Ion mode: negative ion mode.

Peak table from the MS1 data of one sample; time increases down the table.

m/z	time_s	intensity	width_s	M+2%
160.957	2968	7.0e3	154	-
1135.664	2968	3.3e3	808	-
665.341	2970	8.4e3	12	-
1321.657	2970	2.7e3	783	-
653.332	2970	2.4e3	25	-
866.305	2970	2.1e3	536	-
457.282	2970	2.0e3	10	-
733.329	2972	1.7e3	12	-
329.234	2985	2.0e3	28	-
953.392	2998	3.2e3	11	-
162.954	3006	4.8e3	75	-
789.321	3006	1.5e3	13	-
242.176	3058	1.1e4	15	-
310.164	3058	3.0e3	15	-
162.954	3066	4.8e3	87	-
705.336	3073	7.1e3	12	-
1319.658	3080	2.8e3	688	-
160.957	3085	7.2e3	66	-
418.905	3090	1.6e3	750	-
705.337	3093	4.3e3	13	-
380.129	3096	7.2e3	1455	-
364.893	3101	1.7e3	498	-
406.062	3103	1.6e3	404	-
1322.658	3111	1.6e3	143	-
570.070	3122	5.5e3	815	-
661.406	3126	3.2e3	1182	-
533.217	3129	1.5e3	71	-
728.388	3131	3.0e3	1174	-
639.376	3149	2.3e3	15	-
409.891	3152	1.6e3	204	-
248.980	3154	3.0e3	24	-
668.254	3154	2.3e3	770	-
162.954	3161	4.8e3	47	-
834.365	3161	3.3e3	810	-
329.699	3164	1.8e3	799	-
622.082	3173	1.6e3	480	-
160.957	3179	8.0e3	130	-
835.359	3179	3.8e3	746	-
637.338	3179	1.7e3	27	-
162.954	3181	4.8e3	82	-
791.337	3183	2.7e3	15	-
600.100	3191	1.8e3	600	-
530.899	3215	2.7e3	793	-
219.966	3215	2.7e3	417	-
651.317	3220	1.8e3	20	-
464.909	3251	4.6e3	749	-
658.043	3259	2.0e3	783	-
913.469	3279	3.0e3	61	-
528.902	3284	2.1e3	794	-
1214.684	3286	2.0e3	785	-
302.151	3294	1.5e3	493	-
473.284	3299	2.8e3	292	-
594.307	3299	1.8e3	21	-
463.915	3307	1.8e3	771	-
162.954	3310	5.1e3	140	-
710.265	3324	1.9e3	508	-
564.332	3327	5.5e3	117	-
829.324	3332	2.1e3	568	-
267.109	3334	1.5e3	231	-
394.977	3342	6.3e3	19	-
330.981	3345	1.3e4	19	4
304.113	3353	2.6e3	808	-
802.563	3358	2.4e3	175	-
619.423	3358	1.9e3	235	-
824.548	3358	1.7e3	135	-
800.548	3368	3.2e3	193	-
1322.659	3368	1.6e3	74	-
715.514	3373	3.5e3	163	-
801.552	3380	1.6e3	143	-
944.321	3386	4.5e3	1174	-
573.113	3393	7.2e3	18	-
648.202	3395	1.1e4	24	-
224.048	3395	7.1e3	20	-
535.166	3395	4.7e3	13	-
287.952	3395	2.5e3	13	-
635.065	3397	8.5e3	16	-
759.102	3397	6.9e3	17	-
195.045	3397	5.2e3	24	-
133.786	3397	4.0e3	10	-
491.030	3398	1.3e4	18	-
509.018	3398	7.3e3	24	-
331.004	3398	5.8e3	20	-
348.990	3398	5.6e3	16	-
810.162	3398	5.5e3	18	-
267.058	3398	4.7e3	17	-
267.046	3398	2.2e3	14	-
680.062	3400	1.4e4	20	-
305.040	3400	1.1e4	16	-
597.062	3400	1.0e4	16	-
381.059	3400	9.0e3	26	-
243.519	3400	5.9e3	18	-
892.100	3400	5.7e3	17	-
267.075	3400	4.5e3	15	-
364.965	3400	4.2e3	21	-
823.097	3400	4.2e3	11	-
617.064	3400	3.7e3	15	-
268.061	3400	2.1e3	15	-
251.035	3401	1.0e4	22	-
412.996	3401	8.2e3	24	-
346.992	3401	5.3e3	15	-
126.022	3401	5.2e3	18	-
661.406	3401	3.6e3	215	-
267.077	3401	3.5e3	18	-
267.080	3401	2.4e3	14	-
1097.395	3403	8.6e3	22	-
835.360	3403	4.4e3	759	-
535.185	3403	2.5e3	16	-
457.994	3406	3.9e3	28	-
841.490	3406	3.5e3	5	-
219.966	3410	2.6e3	190	-
1148.704	3412	2.5e3	398	-
568.074	3419	6.3e3	448	-
417.094	3422	2.0e3	460	-
364.893	3422	1.8e3	571	-
697.215	3425	4.0e3	510	-
701.342	3427	2.1e3	26	-
570.071	3430	4.2e3	437	-
406.062	3430	1.6e3	151	-
438.933	3435	2.4e3	143	-
264.968	3438	2.1e3	208	-
1136.669	3440	2.3e3	360	-
162.954	3443	4.9e3	58	-
416.909	3443	2.0e3	376	-
442.927	3443	1.6e3	110	-
440.930	3456	3.2e3	265	-
484.079	3458	3.2e3	551	-
287.953	3461	1.6e3	451	-
569.077	3471	1.9e3	389	-
394.109	3473	4.8e3	324	-
877.336	3476	5.5e3	1236	-
1137.666	3476	1.6e3	305	-
267.109	3483	2.2e3	192	-
1213.683	3485	2.5e3	398	45
833.362	3488	6.2e3	1555	-
447.135	3490	4.6e3	15	-
387.287	3493	4.6e3	17	-
600.100	3498	1.6e3	224	-
350.918	3500	2.7e3	446	-
221.963	3505	1.8e3	408	-
329.700	3510	1.7e3	334	-
478.062	3513	1.9e3	412	-
160.957	3515	8.7e3	165	-
276.921	3515	2.2e3	433	-
532.896	3543	1.7e3	133	-
381.133	3545	1.5e3	252	-
933.289	3561	1.5e3	34	-
766.427	3563	1.6e3	50	-
741.386	3578	2.6e3	61	-
728.389	3580	3.0e3	505	-
650.318	3580	1.7e3	52	-
441.074	3580	1.5e3	190	-
290.944	3582	1.7e3	443	-
160.957	3587	1.0e4	108	-
524.883	3592	1.9e3	247	-
1145.622	3594	1.5e3	32	-
593.275	3604	5.8e3	15	-
593.408	3604	1.7e3	242	-
331.250	3612	4.1e3	16	-
901.352	3625	1.6e3	21	-
878.339	3630	1.5e3	64	-
593.275	3633	4.4e3	17	-
593.276	3659	5.5e3	15	-
1322.662	3661	1.7e3	534	-
1321.660	3674	2.9e3	400	-
201.150	3674	2.0e3	36	-
368.977	3681	2.8e3	13	-
412.968	3681	1.6e3	15	-
593.276	3684	7.0e3	15	-
281.082	3684	5.2e3	15	-
789.358	3689	1.7e3	13	-
269.137	3689	1.6e3	33	-
721.369	3691	6.0e3	10	-
293.177	3697	7.2e3	13	-
361.165	3697	1.6e3	11	-
593.276	3707	4.4e3	16	-
751.416	3710	5.2e3	64	-
362.292	3713	2.1e3	10	-
905.518	3718	1.6e3	87	-
293.180	3725	6.1e3	15	-
784.483	3728	4.3e3	178	12
1041.647	3728	2.6e3	398	-
593.277	3735	5.6e3	13	-
681.302	3772	4.9e3	11	-
332.980	3780	4.7e3	16	-
719.390	3788	2.4e3	70	-
562.318	3788	2.0e3	78	-
238.173	3788	1.6e3	109	-
714.483	3795	1.7e3	84	-
277.218	3811	1.6e3	15	-
1079.532	3814	8.5e3	13	20
542.253	3814	3.0e3	13	-
1101.513	3814	1.6e3	11	-
335.052	3826	3.9e3	15	-
636.428	3826	3.3e3	78	-
424.249	3831	1.9e3	10	-
431.185	3846	1.7e3	17	-
723.385	3858	4.2e3	12	-
714.482	3858	1.8e3	39	-
1105.546	3863	2.9e3	15	-
1178.437	3865	2.4e3	82	-
